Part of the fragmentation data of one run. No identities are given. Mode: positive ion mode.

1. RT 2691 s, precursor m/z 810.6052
strong (>30%): 115.0757 117.0913 149.0234 227.2005
medium (5-30%): 113.0601 127.1120 133.0861 157.1224 175.1330 225.1850 228.2039 233.1747 241.1796 307.2630 312.3260 393.2975 443.2707 649.0549

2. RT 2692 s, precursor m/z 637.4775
strong (>30%): 149.0234 157.1224 175.1329 227.2004 233.1746 255.2318 312.3258
medium (5-30%): 133.0860 171.1380 199.1693 283.2630 307.2632 313.3289 389.2513 447.2927 505.3345 563.3762 621.4186

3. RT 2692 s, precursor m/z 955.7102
strong (>30%): 171.1380 309.2785 555.1875
medium (5-30%): 133.0861 149.0233 175.1331 227.2005 307.2631 310.2818 312.3263 334.3076 513.1762 531.2561 532.2593 556.1910 572.1902 573.1934 651.5325

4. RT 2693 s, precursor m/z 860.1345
strong (>30%): 133.0860 149.0234 157.1223 175.1330 227.2004 233.1747 307.2629
medium (5-30%): 119.0858 121.1013 173.0596 199.1694 228.2037 259.1693 266.9582 299.0615 411.3613 441.2976 467.3705

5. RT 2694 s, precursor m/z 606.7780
strong (>30%): 133.0860 157.1223 175.1328 233.1747
medium (5-30%): 149.0233 159.1381 171.1381 176.1360 211.9766 225.0430 227.2003 239.0945 266.9581 288.0803 307.2624 312.3254 323.0939 362.1383

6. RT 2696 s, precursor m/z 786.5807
strong (>30%): 175.1330 227.2005 233.1746 307.2632 312.3263 393.2974 394.3005
medium (5-30%): 184.0733 299.0616 308.2659 311.2939 323.2564 336.1733 395.3021 413.2663 414.2696 505.3365 679.4589

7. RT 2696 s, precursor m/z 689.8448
strong (>30%): 149.0234 157.1223 175.1330 233.1746
medium (5-30%): 159.1381 176.1363 197.1537 227.2004 255.2318 291.2161 307.2628 312.3258 413.2660 447.2918 505.3337 563.3755 621.4201 679.4618

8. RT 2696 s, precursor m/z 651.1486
strong (>30%): 227.2005
medium (5-30%): 149.0234 157.1224 175.1330 213.1848 228.2039 233.1746 312.3258
weak (<5%): 171.1380 176.1364 229.2067 264.0651 307.2630 309.2791 313.3291 338.3411 362.1385 383.8861

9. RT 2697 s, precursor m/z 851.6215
strong (>30%): 149.0234 175.1330 227.2005
medium (5-30%): 133.0860 157.1223 167.0555 199.1692 219.1743 223.0629 225.0427 228.2043 233.1744 285.0093 299.0616 307.2631 312.3260 355.0698 359.0280

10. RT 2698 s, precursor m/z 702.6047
strong (>30%): 59.0500 149.0233 312.3257
medium (5-30%): 313.3289
weak (<5%): 57.0343 57.0707 71.0863 73.0476 87.0446 89.0601 99.0808 115.0756 117.0913 150.0267 167.0340 314.3325

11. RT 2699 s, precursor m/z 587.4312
strong (>30%): 149.0234 157.1223 175.1330 195.0837 227.2005 228.2038 233.1744 312.3257 390.1664
medium (5-30%): 133.0861 199.1688 255.2316 362.1378 389.1607 391.1644 447.2926 505.3338 563.3753

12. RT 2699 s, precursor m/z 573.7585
strong (>30%): 149.0235 171.1381 175.1330 227.2006 255.2319
medium (5-30%): 133.0861 157.1224 167.0340 182.1904 199.1694 228.2041 233.1747 276.0290 312.3260 381.2060 413.2671 531.2569 571.4562

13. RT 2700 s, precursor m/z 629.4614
strong (>30%): 227.2005
medium (5-30%): 175.1330 223.0637 228.2039 233.1746 285.0095 299.0616 312.3258 313.3293 355.0697 356.0706 359.0279 413.2656
weak (<5%): 225.0424 291.2158 307.2630 357.0680 362.1396

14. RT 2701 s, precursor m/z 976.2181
strong (>30%): 149.0235 173.0591 175.1334 227.2006 259.1689 299.0602 307.2632 312.3259
medium (5-30%): 157.1222 177.1637 195.0834 219.1742 225.0423 233.1745 313.3285 359.0290 649.5176 651.5323

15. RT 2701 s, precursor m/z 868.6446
strong (>30%): 171.1380 227.2005 283.2630
medium (5-30%): 149.0234 172.1413 175.1330 199.1693 228.2040 255.2317 284.2664
weak (<5%): 133.0862 157.1224 225.1850 233.1744 299.0613 307.2630 312.3262 449.3369

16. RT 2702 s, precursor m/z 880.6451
strong (>30%): 133.0861 149.0234 157.1223 175.1331 227.2005 266.9583 299.0618 307.2629 312.3260 361.1930
medium (5-30%): 173.0595 199.1696 233.1741 265.9620 285.0098 359.0290 417.2560 862.6989

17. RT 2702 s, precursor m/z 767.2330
strong (>30%): 175.1329 227.2005
medium (5-30%): 167.0340 171.1382 185.0804 199.1691 228.2039 233.1745 255.2323 264.0654 291.2144 299.0625 307.2629 308.2663 309.2785 311.2941 312.3259 473.2350

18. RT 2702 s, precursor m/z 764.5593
strong (>30%): 115.0757 117.0913 149.0233 175.1329 227.2004
medium (5-30%): 108.0860 109.1015 113.0601 118.0947 133.0860 157.1223 167.0338 184.0735 233.1745 307.2626 312.3261 393.2976 472.2343

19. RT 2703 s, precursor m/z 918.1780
strong (>30%): 259.1692 260.1725
medium (5-30%): 133.0861 149.0234 157.1223 175.1331 203.1068 227.2003 307.2632 312.3259 457.2868 915.6358 916.6417
weak (<5%): 173.0596 204.1102 233.1743 261.1751 299.0612

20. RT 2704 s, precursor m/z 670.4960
strong (>30%): 227.2005 312.3258
medium (5-30%): 149.0235 157.1224 167.0556 175.1330 225.0429 228.2038 229.2067 233.1746 285.0094 299.0616 313.3291 355.0698 356.0703 359.0282 360.0289 361.0263

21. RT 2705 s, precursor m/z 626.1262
strong (>30%): 312.3260 313.3290
medium (5-30%): 175.1329 227.2005 314.3321
weak (<5%): 133.0860 149.0234 157.1225 223.0633 233.1746 285.0091 299.0618 315.3355 355.0695 359.0279 383.8851

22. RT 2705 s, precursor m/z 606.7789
strong (>30%): 133.0860 149.0234 157.1223 175.1329 227.2004 233.1744 266.9584 312.3259
medium (5-30%): 171.1379 211.9764 217.1046 225.0427 228.2041 249.9917 309.2785 313.3289 323.0940 362.1391

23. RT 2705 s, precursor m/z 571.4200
strong (>30%): 175.1330 227.2006
medium (5-30%): 167.0340 182.1905 199.1693 225.1851 228.2040 233.1746 264.0652 312.3261 313.3294 362.1389 413.2662 513.1931 569.3145
weak (<5%): 177.1130 307.2628 551.5143

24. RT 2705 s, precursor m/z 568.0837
strong (>30%): 227.2005
medium (5-30%): 133.0861 149.0235 157.1223 175.1330 193.9663 211.9766 228.2039 233.1746 252.0081 266.9586 295.9975 306.0910 312.3259 323.0934 324.1000 425.8270 481.8156

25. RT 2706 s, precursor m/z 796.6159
strong (>30%): 227.2003
medium (5-30%): 149.0233 199.1689 228.2037 255.2316
weak (<5%): 57.0706 59.0499 71.0863 89.0600 95.0862 167.0343 229.2065

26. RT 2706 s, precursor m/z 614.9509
strong (>30%): 175.1329 227.2004 299.0614 300.0620 301.0591 312.3258 355.0697 356.0704 357.0674
medium (5-30%): 223.0637 224.0644 225.0426 226.0428 228.2039 233.1745 285.0081 313.3291 358.0681

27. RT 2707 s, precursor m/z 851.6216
strong (>30%): 149.0234 175.1331 227.2005
medium (5-30%): 133.0860 157.1224 171.1382 199.1692 219.1741 225.0428 228.2042 233.1747 285.0093 299.0615 307.2632 309.2786 312.3262 355.0698 359.0278

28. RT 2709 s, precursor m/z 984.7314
strong (>30%): 149.0233 259.1690 531.2556
medium (5-30%): 167.0338 173.0591 175.1329 195.0821 203.1070 219.1744 227.1999 254.2481 260.1724 299.0614 307.2635 312.3271 359.0280 577.5300 674.3328

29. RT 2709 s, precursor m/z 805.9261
strong (>30%): 175.1329 227.2004 301.1407 413.2660 414.2692
medium (5-30%): 184.0733 189.0165 228.2040 233.1745 241.1793 299.0616 302.1442 307.2628 312.3257 323.2572 355.0691 415.2724 449.3391

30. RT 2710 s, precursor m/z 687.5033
strong (>30%): 227.2003 233.1745 255.2318 307.2628 312.3257 355.0699 359.0280 360.0288
medium (5-30%): 225.0426 285.0096 291.2162 299.0614 313.3286 356.0700 361.0254 447.2932 563.3758 687.4978

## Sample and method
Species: Theonella swinhoei
Instrument: Q Exactive
Strain: yellow chemotype
Dataset: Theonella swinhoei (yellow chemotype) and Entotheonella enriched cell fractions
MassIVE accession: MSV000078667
